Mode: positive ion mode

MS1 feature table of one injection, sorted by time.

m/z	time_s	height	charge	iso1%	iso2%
142.986	945	2.0e1	-	-	-
559.456	945	1.7e1	-	-	-
497.441	945	1.7e1	-	-	-
538.493	946	7.6e1	-	-	-
553.512	946	4.1e1	-	-	-
674.609	946	3.9e1	-	-	-
603.512	946	3.6e1	-	-	-
677.604	946	2.6e1	-	-	-
928.167	946	2.1e1	-	-	-
313.250	946	1.7e1	-	-	-
707.645	946	1.5e1	-	-	-
354.178	946	6.7e1	-	-	-
536.478	946	5.7e1	-	-	-
813.452	946	5.5e1	-	-	-
684.585	946	2.8e1	-	-	-
115.970	946	2.5e1	-	-	-
499.486	946	1.5e1	-	-	-
554.365	946	1.4e1	-	-	-
396.203	947	7.1e1	-	-	-
976.476	947	4.4e1	1	52	-
628.525	947	4.1e1	-	-	-
609.569	947	3.7e1	-	-	-
672.587	947	3.6e1	-	-	-
532.442	947	3.1e1	-	-	-
223.985	947	2.9e1	-	-	-
617.376	947	2.7e1	-	-	-
767.401	947	1.9e1	-	-	-
486.463	947	1.5e1	-	-	-
182.189	947	1.4e1	-	-	-
578.518	947	8.1e1	-	-	-
606.550	947	7.9e1	1	51	-
574.490	947	5.6e1	-	-	-
692.622	947	3.6e1	-	-	-
686.604	947	3.6e1	-	-	-
663.612	947	3.3e1	-	-	-
731.378	947	3.2e1	-	-	-
701.615	947	2.0e1	-	-	-
493.194	947	1.9e1	-	-	-
540.510	948	6.0e1	-	-	-
644.559	948	4.7e1	-	-	-
581.542	948	4.6e1	-	-	-
112.520	948	3.7e1	-	-	-
145.957	948	3.3e1	-	-	-
670.563	948	2.9e1	-	-	-
621.389	948	2.8e1	-	-	-
484.459	948	2.4e1	-	-	-
229.134	948	1.8e1	-	-	-
568.535	948	7.4e1	-	-	-
526.489	948	5.5e1	-	-	-
642.541	948	3.8e1	-	-	-
714.631	948	2.3e1	-	-	-
492.417	948	2.3e1	-	-	-
558.460	948	2.0e1	-	-	-
497.460	948	1.7e1	-	-	-
592.537	949	8.0e1	-	-	-
596.565	949	5.5e1	1	41	-
648.593	949	5.4e1	-	-	-
471.221	949	5.3e1	-	-	-
551.487	949	5.0e1	-	-	-
546.459	949	3.7e1	-	-	-
539.496	949	3.6e1	-	-	-
482.446	949	2.8e1	-	-	-
513.481	949	2.6e1	-	-	-
602.516	949	5.9e1	-	-	-
676.605	949	4.8e1	-	-	-
508.448	949	4.7e1	-	-	-
520.453	949	4.2e1	-	-	-
539.506	949	3.4e1	-	-	-
572.461	949	3.3e1	-	-	-
223.981	949	3.1e1	-	-	-
724.599	949	1.7e1	-	-	-
140.996	950	4.5e1	-	-	-
656.557	950	4.1e1	-	-	-
637.591	950	3.4e1	-	-	-
617.537	950	3.3e1	-	-	-
680.622	950	3.2e1	-	-	-
689.638	950	2.4e1	-	-	-
618.552	950	7.3e1	-	-	-
534.458	950	4.4e1	-	-	-
700.617	950	3.1e1	-	-	-
658.582	951	3.7e1	-	-	-
649.576	951	3.3e1	-	-	-
587.482	951	3.1e1	-	-	-
629.530	951	2.4e1	-	-	-
698.610	951	2.1e1	-	-	-
101.010	951	1.5e1	-	-	-
215.126	951	1.4e1	-	-	-
618.541	951	6.4e1	-	-	-
666.634	951	4.7e1	-	-	-
621.559	951	4.6e1	-	-	-
599.359	951	4.1e1	-	-	-
614.523	951	3.7e1	-	-	-
535.462	951	3.0e1	-	-	-
677.610	951	2.8e1	-	-	-
651.612	951	2.5e1	-	-	-
273.159	951	2.4e1	-	-	-
622.577	952	7.3e1	-	-	-
485.309	952	5.4e1	-	-	-
593.530	952	4.4e1	-	-	-
337.256	952	2.2e1	-	-	-
687.618	952	2.0e1	-	-	-
464.376	952	1.6e1	-	-	-
591.521	952	4.7e1	-	-	-
560.475	952	4.4e1	-	-	-
532.443	952	3.3e1	-	-	-
556.531	952	3.1e1	-	-	-
616.356	952	1.9e1	-	-	-
604.536	953	7.5e1	-	-	-
548.476	953	5.7e1	-	-	-
574.484	953	5.6e1	-	-	-
141.982	953	5.2e1	-	-	-
579.522	953	5.2e1	-	-	-
633.549	953	3.9e1	-	-	-
659.584	953	2.9e1	-	-	-
633.362	953	2.4e1	-	-	-
664.608	953	5.3e1	-	-	-
652.609	953	5.2e1	-	-	-
619.546	953	4.4e1	-	-	-
827.408	953	3.2e1	-	-	-
591.531	953	3.0e1	-	-	-
618.371	953	2.8e1	-	-	-
708.638	953	2.1e1	-	-	-
229.130	953	1.8e1	-	-	-
722.660	953	1.6e1	-	-	-
143.963	954	6.0e1	-	-	-
644.549	954	4.8e1	-	-	-
738.425	954	3.6e1	-	-	-
338.328	954	3.4e1	-	-	-
654.546	954	3.1e1	-	-	-
704.638	954	2.8e1	-	-	-
583.371	954	2.4e1	-	-	-
559.458	954	2.0e1	-	-	-
265.244	954	1.8e1	-	-	-
518.431	954	1.5e1	-	-	-
632.563	954	7.4e1	-	-	-
676.618	954	5.1e1	-	-	-
146.983	954	3.5e1	-	-	-
528.506	954	2.5e1	-	-	-
728.647	954	2.3e1	-	-	-
103.962	954	2.3e1	-	-	-
536.480	955	5.7e1	-	-	-
660.589	955	5.1e1	-	-	-
595.544	955	5.1e1	-	-	-
614.509	955	4.1e1	-	-	-
666.630	955	3.7e1	-	-	-
549.471	955	3.3e1	-	-	-
589.508	955	3.2e1	-	-	-
765.389	955	2.4e1	-	-	-
559.474	955	1.8e1	-	-	-
602.519	955	7.2e1	-	-	-
636.592	955	6.9e1	-	-	-
498.471	955	3.2e1	-	-	-
482.442	955	3.0e1	-	-	-
673.586	955	2.9e1	-	-	-
406.304	955	2.4e1	-	-	-
436.330	955	1.7e1	-	-	-
773.467	956	3.2e1	-	-	-
590.523	956	7.6e1	-	-	-
576.505	956	7.0e1	-	-	-
575.480	956	3.2e1	-	-	-
243.881	956	3.1e1	-	-	-
582.552	957	7.1e1	-	-	-
562.495	957	5.9e1	-	-	-
607.550	957	5.5e1	-	-	-
674.601	957	4.4e1	-	-	-
633.563	957	3.6e1	-	-	-
643.549	957	2.9e1	-	-	-
395.205	957	2.0e1	-	-	-
746.686	957	1.6e1	-	-	-
669.556	957	1.6e1	-	-	-
702.628	957	2.8e1	-	-	-
136.028	957	1.4e1	-	-	-
618.550	958	7.2e1	-	-	-
622.573	958	7.0e1	-	-	-
705.641	958	3.0e1	-	-	-
484.456	958	2.6e1	-	-	-
102.130	958	1.7e1	-	-	-
414.240	958	1.5e1	-	-	-
630.544	958	6.5e1	-	-	-
536.477	958	6.3e1	-	-	-
610.567	958	6.0e1	-	-	-
609.561	958	4.4e1	-	-	-
581.533	958	4.2e1	-	-	-
577.501	958	3.9e1	-	-	-
182.186	958	2.4e1	-	-	-
657.546	958	2.3e1	-	-	-
515.315	958	1.4e1	-	-	-
649.602	959	3.3e1	-	-	-
480.404	959	2.3e1	-	-	-
509.449	959	2.2e1	-	-	-
927.163	959	1.9e1	-	-	-
650.608	959	6.7e1	-	-	-
565.512	959	4.7e1	-	-	-
512.479	959	4.6e1	-	-	-
317.196	959	3.8e1	-	-	-
659.561	959	2.4e1	-	-	-
698.584	959	2.1e1	-	-	-
688.366	959	1.9e1	-	-	-
664.611	960	5.3e1	-	-	-
678.624	960	4.8e1	-	-	-
397.271	960	4.7e1	-	-	-
658.573	960	4.7e1	-	-	-
508.443	960	3.9e1	-	-	-
181.124	960	2.6e1	-	-	-
229.137	960	2.0e1	-	-	-
710.629	960	1.9e1	-	-	-
284.175	960	1.8e1	-	-	-
552.506	960	7.6e1	-	-	-
250.169	960	7.1e1	-	-	-
550.486	960	6.7e1	-	-	-
642.533	960	4.6e1	-	-	-
574.483	960	4.2e1	-	-	-
407.251	960	4.1e1	-	-	-
661.375	960	3.1e1	-	-	-
689.617	960	2.3e1	-	-	-
186.143	960	1.5e1	-	-	-
649.582	961	4.2e1	-	-	-
534.460	961	3.9e1	-	-	-
635.577	961	3.8e1	-	-	-
537.477	961	3.5e1	-	-	-
182.189	961	2.4e1	-	-	-
567.306	961	1.7e1	-	-	-
332.276	961	7.8e1	-	-	-
275.263	961	4.2e1	-	-	-
730.673	961	2.1e1	-	-	-
142.994	961	1.7e1	-	-	-
492.430	961	1.7e1	-	-	-
332.281	962	6.4e1	-	-	-
617.527	962	3.5e1	-	-	-
677.611	962	3.4e1	-	-	-
615.515	962	2.9e1	-	-	-
468.429	962	1.6e1	-	-	-
770.683	962	1.3e1	-	-	-
604.529	962	7.1e1	-	-	-
652.622	962	5.3e1	-	-	-
660.594	962	5.2e1	-	-	-
690.631	962	4.6e1	-	-	-
256.146	962	2.6e1	-	-	-
710.589	962	1.9e1	-	-	-
713.616	962	1.8e1	-	-	-
100.016	962	1.4e1	-	-	-
636.583	963	7.2e1	-	-	-
524.479	963	5.2e1	-	-	-
644.563	963	5.0e1	-	-	-
901.459	963	4.5e1	-	-	-
553.502	963	3.6e1	-	-	-
482.434	963	2.3e1	-	-	-
712.612	963	2.1e1	-	-	-
638.601	964	5.3e1	-	-	-
812.426	964	5.1e1	-	-	-
593.539	964	4.5e1	-	-	-
618.543	964	6.7e1	-	-	-
658.562	964	5.8e1	-	-	-
672.588	964	4.6e1	-	-	-
591.515	964	4.1e1	-	-	-
626.622	964	2.2e1	-	-	-
649.593	965	4.3e1	-	-	-
678.635	965	4.3e1	-	-	-
626.530	965	3.9e1	-	-	-
584.550	965	3.0e1	-	-	-
661.585	965	2.8e1	-	-	-
129.989	965	1.5e1	-	-	-
722.681	965	1.5e1	-	-	-
554.518	965	7.9e1	1	43	-
674.608	965	4.7e1	-	-	-
637.590	965	4.4e1	-	-	-
539.490	965	3.7e1	-	-	-
702.616	965	3.6e1	-	-	-
520.439	965	2.9e1	-	-	-
532.439	965	2.7e1	-	-	-
523.459	965	2.6e1	-	-	-
529.359	965	2.0e1	-	-	-
587.481	965	2.0e1	-	-	-
265.951	965	1.9e1	-	-	-
102.093	965	1.6e1	-	-	-
582.544	966	7.2e1	-	-	-
588.498	966	5.3e1	-	-	-
184.981	966	5.1e1	-	-	-
676.615	966	5.1e1	-	-	-
567.523	966	4.8e1	-	-	-
577.513	966	4.6e1	-	-	-
635.566	966	4.3e1	-	-	-
383.251	966	3.7e1	-	-	-
629.539	966	3.4e1	-	-	-
525.482	966	2.9e1	-	-	-
714.643	966	2.6e1	-	-	-
229.134	966	2.5e1	-	-	-
675.627	966	2.2e1	-	-	-
158.963	966	2.1e1	-	-	-
667.632	966	2.1e1	-	-	-
223.984	966	1.8e1	-	-	-
568.534	966	6.8e1	-	-	-
664.622	966	5.5e1	-	-	-
595.554	966	4.8e1	-	-	-
621.558	966	4.3e1	-	-	-
686.603	966	4.2e1	-	-	-
526.504	966	4.2e1	-	-	-
659.554	966	3.3e1	-	-	-
146.982	966	2.8e1	-	-	-
665.635	966	2.6e1	-	-	-
506.428	966	2.1e1	-	-	-
628.857	966	1.4e1	-	-	-
646.570	967	6.0e1	-	-	-
602.518	967	5.3e1	-	-	-
617.376	967	5.1e1	-	-	-
600.375	967	4.9e1	-	-	-
601.381	967	4.2e1	-	-	-
572.477	967	3.4e1	-	-	-
693.644	967	2.7e1	-	-	-
112.520	967	2.5e1	-	-	-
524.486	967	5.3e1	-	-	-
441.278	967	4.6e1	-	-	-
583.373	967	4.5e1	-	-	-
586.496	967	3.3e1	-	-	-
575.485	967	2.8e1	-	-	-
657.552	967	2.6e1	-	-	-
621.393	967	2.4e1	-	-	-
602.361	967	1.5e1	-	-	-
564.506	968	8.2e1	-	-	-
610.573	968	6.5e1	-	-	-
642.546	968	4.4e1	-	-	-
510.475	968	3.5e1	-	-	-
707.627	968	2.2e1	-	-	-
622.575	968	7.9e1	1	60	-
554.528	968	6.6e1	-	-	-
664.611	968	6.1e1	-	-	-
606.844	968	3.0e1	-	-	-
682.622	968	2.8e1	-	-	-
471.296	968	2.3e1	-	-	-
624.590	969	6.1e1	-	-	-
606.352	969	3.2e1	-	-	-
140.995	969	3.0e1	-	-	-
661.598	969	2.9e1	-	-	-
544.445	969	2.5e1	-	-	-
485.310	969	2.1e1	-	-	-
603.365	969	1.3e1	-	-	-
413.252	969	4.2e1	-	-	-
670.582	969	3.3e1	-	-	-
679.637	969	2.2e1	-	-	-
100.017	969	1.5e1	-	-	-
616.531	970	5.9e1	-	-	-
524.477	970	4.6e1	-	-	-
498.462	970	3.5e1	-	-	-
542.522	970	3.2e1	-	-	-
629.518	970	2.8e1	-	-	-
618.365	970	2.3e1	-	-	-
715.612	970	1.8e1	-	-	-
129.993	970	1.6e1	-	-	-
691.661	970	1.6e1	-	-	-
628.524	970	4.1e1	-	-	-
656.560	970	3.7e1	-	-	-
268.219	970	3.4e1	-	-	-
527.498	970	2.8e1	-	-	-
643.538	970	2.7e1	-	-	-
744.667	970	1.7e1	-	-	-
568.538	971	7.5e1	-	-	-
644.555	971	5.8e1	-	-	-
526.490	971	4.6e1	-	-	-
658.573	971	4.5e1	-	-	-
184.985	971	4.2e1	-	-	-
688.619	971	3.9e1	-	-	-
672.588	971	3.8e1	-	-	-
358.289	971	3.4e1	-	-	-
525.492	971	3.2e1	-	-	-
730.664	971	2.8e1	-	-	-
141.986	971	2.6e1	-	-	-
511.467	971	2.5e1	-	-	-
112.517	971	1.4e1	-	-	-
320.290	971	6.6e1	-	-	-
588.505	971	5.7e1	-	-	-
584.341	971	4.5e1	-	-	-
595.544	971	4.5e1	-	-	-
623.592	971	3.7e1	-	-	-
273.159	971	2.8e1	-	-	-
482.427	971	2.2e1	-	-	-
518.431	971	1.5e1	-	-	-
702.629	972	3.0e1	-	-	-
523.460	972	2.6e1	-	-	-
427.266	972	2.6e1	-	-	-
559.847	972	1.9e1	-	-	-
608.561	972	8.2e1	-	-	-
540.507	972	5.6e1	-	-	-
645.566	972	3.7e1	-	-	-
675.618	972	2.7e1	-	-	-
736.615	972	2.0e1	-	-	-
1101.629	972	1.5e1	-	-	-
618.541	973	6.8e1	-	-	-
604.526	973	6.6e1	-	-	-
579.521	973	4.8e1	-	-	-
541.498	973	2.5e1	-	-	-
552.507	973	7.9e1	-	-	-
614.506	973	4.3e1	-	-	-
647.576	973	3.7e1	-	-	-
141.980	973	3.0e1	-	-	-
673.600	973	2.7e1	-	-	-
615.510	974	3.1e1	-	-	-
496.452	974	3.1e1	-	-	-
561.462	974	2.8e1	-	-	-
626.499	974	2.0e1	-	-	-
648.584	974	6.8e1	-	-	-
